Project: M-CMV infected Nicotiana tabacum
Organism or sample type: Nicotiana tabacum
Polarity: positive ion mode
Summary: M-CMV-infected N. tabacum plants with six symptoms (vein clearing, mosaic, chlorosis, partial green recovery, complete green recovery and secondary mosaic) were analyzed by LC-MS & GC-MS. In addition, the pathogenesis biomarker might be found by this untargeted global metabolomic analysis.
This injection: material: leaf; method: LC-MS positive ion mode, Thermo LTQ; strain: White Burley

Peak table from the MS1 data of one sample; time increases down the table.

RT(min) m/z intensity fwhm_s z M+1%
6.09 924.7 2.6e4 6 - -
6.09 923.9 2.4e4 4 - -
6.09 667.9 2.3e4 1 - -
6.09 975.6 2.3e4 4 - -
6.09 838.5 2.1e4 8 - -
6.09 816.6 1.7e4 2 - -
6.09 950.3 1.6e4 3 - -
6.09 780.6 1.5e4 7 - -
6.09 193.0 1.4e4 7 - -
6.09 969.9 1.3e4 7 - -
6.09 935.0 1.3e4 5 - -
6.10 716.5 3.6e4 4 - -
6.10 906.5 3.3e4 3 - -
6.10 208.1 2.3e4 4 - -
6.10 200.2 2.2e4 2 - -
6.10 930.5 2.2e4 2 - -
6.10 690.9 2.1e4 4 - -
6.10 765.9 1.6e4 3 - -
6.10 892.6 1.6e4 17 - -
6.10 440.4 1.6e4 2 - -
6.10 722.0 1.3e4 7 - -
6.11 879.5 4.6e4 4 - -
6.11 426.4 2.6e4 3 - -
6.11 407.8 2.6e4 4 - -
6.11 695.0 2.5e4 5 1 71
6.11 459.3 1.3e4 3 - -
6.12 454.2 3.6e4 3 1 44
6.12 689.4 3.5e4 4 - -
6.12 877.9 2.9e4 16 - -
6.12 919.7 2.8e4 4 - -
6.12 433.4 2.3e4 2 - -
6.12 890.1 1.6e4 3 - -
6.12 922.9 1.6e4 6 - -
6.12 468.5 1.5e4 1 - -
6.12 479.5 1.3e4 3 - -
6.12 689.9 5.4e4 3 - -
6.12 881.4 3.9e4 4 - -
6.12 878.6 2.6e4 9 - -
6.12 697.7 1.9e4 3 - -
6.12 557.1 1.8e4 4 - -
6.12 855.6 1.5e4 6 - -
6.13 890.6 1.3e4 2 - -
6.13 661.6 1.2e4 2 - -
6.14 979.7 2.4e4 5 - -
6.14 951.7 1.6e4 3 - -
6.14 907.3 5.4e4 8 - -
6.14 980.2 3.7e4 10 - -
6.14 614.4 2.6e4 3 1 58
6.14 820.7 2.4e4 11 - -
6.14 911.6 1.7e4 4 - -
6.14 943.7 1.4e4 2 - -
6.14 993.8 1.3e4 3 - -
6.14 864.7 1.2e4 3 - -
6.15 906.1 5.3e4 4 - -
6.15 908.2 5.0e4 8 1 62
6.15 628.5 2.9e4 6 - -
6.15 369.5 1.3e4 8 - -
6.15 884.6 1.3e4 7 - -
6.16 881.1 6.5e4 3 - -
6.16 960.5 5.2e4 6 1 56
6.16 987.8 4.9e4 3 1 75
6.16 628.2 3.5e4 3 - -
6.16 668.3 2.9e4 3 - -
6.16 585.6 1.8e4 3 - -
6.16 874.0 1.7e4 4 - -
6.16 944.9 1.5e4 11 - -
6.16 374.3 1.5e4 2 - -
6.16 918.6 1.4e4 4 - -
6.16 804.9 1.3e4 5 - -
6.16 957.8 1.3e4 5 - -
6.16 786.0 1.3e4 5 - -
6.17 698.7 2.0e4 5 - -
6.17 641.5 1.7e4 10 - -
6.17 964.8 1.5e4 11 - -
6.17 918.2 1.4e4 6 - -
6.17 921.6 1.3e4 6 - -
6.17 698.3 3.1e4 3 - -
6.17 910.7 1.9e4 3 - -
6.17 684.1 1.4e4 5 - -
6.17 893.6 1.4e4 12 - -
6.17 789.7 1.3e4 4 - -
6.17 860.9 1.2e4 4 - -
6.18 853.9 3.8e4 16 1 43
6.18 615.7 3.2e4 6 1 46
6.18 639.7 2.3e4 10 - -
6.18 985.4 1.3e4 5 - -
6.18 999.7 1.3e4 8 - -
6.19 906.3 4.3e4 6 - -
6.19 900.8 3.2e4 8 - -
6.19 301.3 2.9e4 8 - -
6.19 882.6 2.8e4 4 - -
6.19 634.5 2.4e4 6 - -
6.19 667.7 2.2e4 4 - -
6.19 838.8 1.3e4 6 - -
6.20 904.5 5.1e4 4 - -
6.20 982.2 4.0e4 6 1 88
6.20 95.3 3.8e4 5 - -
6.20 931.3 2.9e4 4 - -
6.20 981.2 2.8e4 10 - -
6.20 909.8 2.4e4 3 - -
6.20 812.7 1.9e4 8 1 42
6.20 929.9 1.7e4 11 - -
6.20 625.5 1.6e4 5 - -
6.20 827.5 1.5e4 2 - -
6.20 444.3 1.5e4 10 - -
6.20 951.9 1.4e4 7 1 71
6.20 935.9 1.3e4 5 - -
6.20 800.4 4.0e4 5 - -
6.20 822.7 3.9e4 10 - -
6.20 848.7 3.2e4 9 - -
6.20 303.5 2.7e4 5 - -
6.20 762.6 2.5e4 3 1 55
6.20 224.0 2.5e4 5 - -
6.20 846.6 2.1e4 6 - -
6.20 624.5 2.0e4 5 - -
6.20 923.8 1.7e4 8 - -
6.20 997.9 1.7e4 2 - -
6.20 666.4 1.3e4 9 - -
6.20 859.7 1.3e4 12 - -
6.20 302.3 1.3e4 8 - -
6.21 800.6 4.5e4 2 - -
6.21 903.8 4.4e4 9 - -
6.21 854.4 3.8e4 2 - -
6.21 911.9 3.1e4 4 1 53
6.21 875.8 2.6e4 10 - -
6.21 882.2 2.3e4 11 - -
6.21 805.8 2.2e4 6 - -
6.21 669.5 1.8e4 4 - -
6.21 810.7 1.6e4 7 - -
6.21 309.3 1.6e4 7 - -
6.21 683.7 1.3e4 8 - -
6.21 970.7 1.3e4 3 - -
6.21 635.5 1.2e4 9 - -
6.21 633.7 1.2e4 6 - -
6.21 841.7 1.2e4 2 - -
6.22 594.1 5.8e4 3 1 40
6.22 886.8 2.9e4 16 - -
6.22 624.1 2.5e4 6 - -
6.22 409.2 2.1e4 2 - -
6.22 892.2 1.5e4 9 - -
6.22 837.9 1.4e4 4 - -
6.23 594.3 7.1e4 4 1 33
6.23 926.6 5.7e4 2 1 66
6.23 852.7 3.7e4 10 - -
6.23 863.7 2.6e4 10 - -
6.23 925.8 2.3e4 5 - -
6.23 839.9 1.9e4 2 1 63
6.23 898.7 1.7e4 9 1 86
6.23 827.9 1.7e4 3 - -
6.23 726.5 1.4e4 5 1 49
6.23 930.5 1.3e4 4 - -
6.23 464.0 1.3e4 3 - -
6.23 816.7 1.2e4 9 - -
6.23 747.8 4.1e4 5 1 62
6.23 462.1 2.3e4 5 1 35
6.23 206.1 2.3e4 37 - -
6.23 192.2 2.2e4 11 - -
6.23 599.6 2.0e4 4 1 61
6.23 826.6 2.0e4 8 - -
6.23 844.5 1.6e4 5 1 79
6.23 882.9 1.6e4 3 - -
6.23 663.8 1.5e4 3 - -
6.23 910.0 1.2e4 5 1 84
6.23 429.6 1.2e4 6 - -
6.24 192.9 2.4e4 9 - -
6.24 703.5 1.7e4 9 - -
6.24 984.5 1.5e4 4 - -
6.24 419.3 1.5e4 6 - -
6.25 766.3 3.1e4 4 - -
6.25 850.7 2.7e4 9 - -
6.25 640.5 2.6e4 10 - -
6.25 654.5 2.1e4 5 1 50
6.25 765.5 2.0e4 4 - -
6.25 764.2 1.9e4 3 - -
6.25 239.3 1.9e4 8 - -
6.25 876.8 1.9e4 10 - -
6.25 873.8 1.8e4 10 - -
6.25 786.5 1.5e4 4 1 36
6.25 918.5 1.2e4 6 - -
6.26 901.8 4.3e4 15 1 67
6.26 636.5 2.7e4 7 - -
6.26 758.5 1.3e4 7 1 57
6.26 917.6 1.3e4 11 - -
6.26 388.2 1.2e4 9 - -
6.26 814.6 1.2e4 8 - -
6.27 790.0 3.6e4 6 - -
6.27 887.8 2.7e4 8 1 79
6.27 849.7 2.1e4 9 - -
6.27 764.6 1.9e4 6 - -
6.27 920.8 1.6e4 10 - -
6.27 922.6 1.4e4 10 - -
6.27 972.7 1.4e4 3 - -
6.27 874.8 3.3e4 10 - -
6.27 937.8 2.3e4 5 1 85
6.27 802.5 2.0e4 4 1 45
6.27 949.5 1.7e4 3 - -
6.27 883.7 1.4e4 6 - -
6.27 909.7 1.4e4 3 - -
6.27 772.5 1.2e4 5 - -
6.27 819.9 1.2e4 3 - -
6.27 829.4 1.2e4 4 - -
6.27 795.9 1.2e4 5 - -
6.28 871.8 4.2e4 6 1 70
6.28 638.6 3.3e4 5 - -
6.28 698.4 2.9e4 3 - -
6.28 637.7 2.9e4 3 - -
6.28 836.8 2.2e4 5 - -
6.28 789.7 2.1e4 3 - -
6.28 855.2 1.8e4 4 - -
6.28 825.7 1.7e4 9 - -
6.28 846.3 1.5e4 4 - -
6.28 811.6 1.3e4 3 - -
6.28 953.9 1.3e4 7 1 87
6.29 881.3 6.4e4 8 - -
6.29 788.6 2.3e4 8 - -
6.29 864.1 2.1e4 2 - -
6.29 141.1 2.0e4 6 - -
6.29 908.2 1.4e4 2 - -
6.30 790.5 5.6e4 18 - -
6.30 904.2 5.5e4 6 1 60
6.30 272.2 1.2e4 19 - -
6.30 854.5 2.2e4 3 - -
6.30 599.4 1.4e4 2 1 33
6.31 906.5 2.1e4 3 - -
6.31 601.2 1.7e4 2 1 49
6.31 598.8 1.5e4 2 - -
6.31 219.0 1.4e4 30 - -
6.33 324.2 1.2e4 25 - -
6.33 212.1 2.0e4 7 - -
6.34 186.1 6.8e4 21 - -
6.34 195.0 3.0e4 4 - -
6.34 94.2 2.7e4 19 - -
6.34 220.0 1.5e4 16 - -
6.34 237.0 1.3e4 25 - -
6.35 200.9 5.0e4 25 - -
6.35 286.2 1.9e4 11 - -
6.35 298.0 1.4e4 11 - -
6.36 232.0 1.6e4 12 - -
6.36 311.2 1.6e4 2 - -
6.37 303.2 1.5e4 2 - -
6.37 297.0 1.4e4 21 - -
6.38 204.1 5.8e4 29 - -
6.38 295.1 5.3e4 7 - -
6.38 165.0 3.4e4 36 - -
6.38 80.2 1.4e4 4 - -
6.39 294.2 1.5e4 8 - -
6.39 105.1 4.3e4 9 - -
6.43 194.0 3.1e4 21 - -
6.45 202.0 3.6e4 28 - -
6.45 305.1 2.4e4 33 - -
6.45 92.0 2.2e4 46 - -
6.45 188.0 2.7e4 27 - -
6.45 214.1 1.3e4 20 - -
6.46 200.1 3.3e4 34 - -
6.46 212.9 2.7e4 10 - -
6.46 98.9 2.3e4 21 - -
6.46 288.0 1.8e4 19 - -
6.48 212.1 2.5e4 14 - -
6.48 231.2 1.3e4 10 - -
6.51 310.0 1.2e4 28 - -
6.51 162.1 2.4e4 14 - -
6.51 233.2 1.8e4 26 - -
6.51 193.2 1.4e4 12 - -
6.52 211.0 1.5e4 41 - -
6.53 82.9 3.6e4 26 - -
6.53 309.1 1.4e4 19 - -
6.53 236.1 1.5e4 16 - -
6.54 286.3 1.3e4 6 - -
6.59 287.0 3.3e4 41 - -
6.67 286.2 1.3e4 14 - -
6.69 295.1 2.5e4 9 - -
6.73 95.5 3.8e4 6 - -
6.79 209.9 5.9e4 32 - -
6.82 209.3 2.3e4 6 - -
6.84 96.1 3.8e4 3 - -
6.96 303.4 1.3e4 9 - -
6.97 295.1 1.9e4 11 - -
7.16 303.5 1.3e4 7 - -
7.23 295.2 1.7e4 7 - -
7.35 294.9 1.3e4 5 - -
